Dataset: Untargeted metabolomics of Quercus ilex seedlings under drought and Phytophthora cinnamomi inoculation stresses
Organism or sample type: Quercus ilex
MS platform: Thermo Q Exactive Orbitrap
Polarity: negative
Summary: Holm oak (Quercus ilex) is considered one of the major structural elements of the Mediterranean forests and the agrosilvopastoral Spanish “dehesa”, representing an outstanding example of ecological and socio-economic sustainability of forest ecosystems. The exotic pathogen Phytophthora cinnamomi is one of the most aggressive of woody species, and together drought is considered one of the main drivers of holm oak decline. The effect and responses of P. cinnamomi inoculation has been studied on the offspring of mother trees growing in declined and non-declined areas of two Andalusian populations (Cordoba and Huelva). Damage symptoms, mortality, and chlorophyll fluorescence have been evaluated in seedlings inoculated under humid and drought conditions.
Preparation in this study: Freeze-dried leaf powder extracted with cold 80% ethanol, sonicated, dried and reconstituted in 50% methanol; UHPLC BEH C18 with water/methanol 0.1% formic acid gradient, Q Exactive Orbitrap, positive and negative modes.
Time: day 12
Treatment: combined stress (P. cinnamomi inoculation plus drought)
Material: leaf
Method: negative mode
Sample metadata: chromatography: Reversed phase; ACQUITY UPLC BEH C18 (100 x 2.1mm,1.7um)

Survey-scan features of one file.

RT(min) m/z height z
4.15 395.135 7.4e5 -
4.17 451.218 3.2e6 1
4.17 881.193 2.5e6 1
4.17 167.035 1.6e6 -
4.17 527.140 1.5e6 -
4.17 138.056 1.1e6 -
4.17 625.116 7.7e5 2
4.17 748.109 7.6e5 2
4.17 577.632 7.1e5 -
4.18 387.093 1.5e6 -
4.18 489.198 1.0e6 -
4.18 465.104 1.0e6 -
4.18 167.071 8.8e5 -
4.18 135.045 5.0e5 -
4.18 337.114 5.0e5 -
4.18 419.098 4.7e5 -
4.19 720.159 2.2e6 2
4.19 541.213 2.0e6 1
4.19 165.056 1.7e6 -
4.19 435.151 1.5e6 -
4.19 373.093 1.1e6 1
4.19 293.030 9.4e5 -
4.19 677.208 8.5e5 -
4.19 313.056 6.9e5 -
4.19 475.144 6.9e5 -
4.19 459.128 6.3e5 -
4.19 439.161 6.3e5 -
4.19 411.151 4.6e5 -
4.21 407.156 4.3e6 1
4.21 287.056 4.2e6 1
4.21 591.114 1.6e6 1
4.21 241.108 1.3e6 -
4.21 173.082 1.1e6 -
4.21 413.166 8.3e5 -
4.21 285.040 8.2e5 -
4.21 389.145 6.7e5 -
4.21 417.140 5.3e5 -
4.22 675.112 2.5e6 1
4.22 303.051 2.5e6 1
4.22 112.982 1.8e6 -
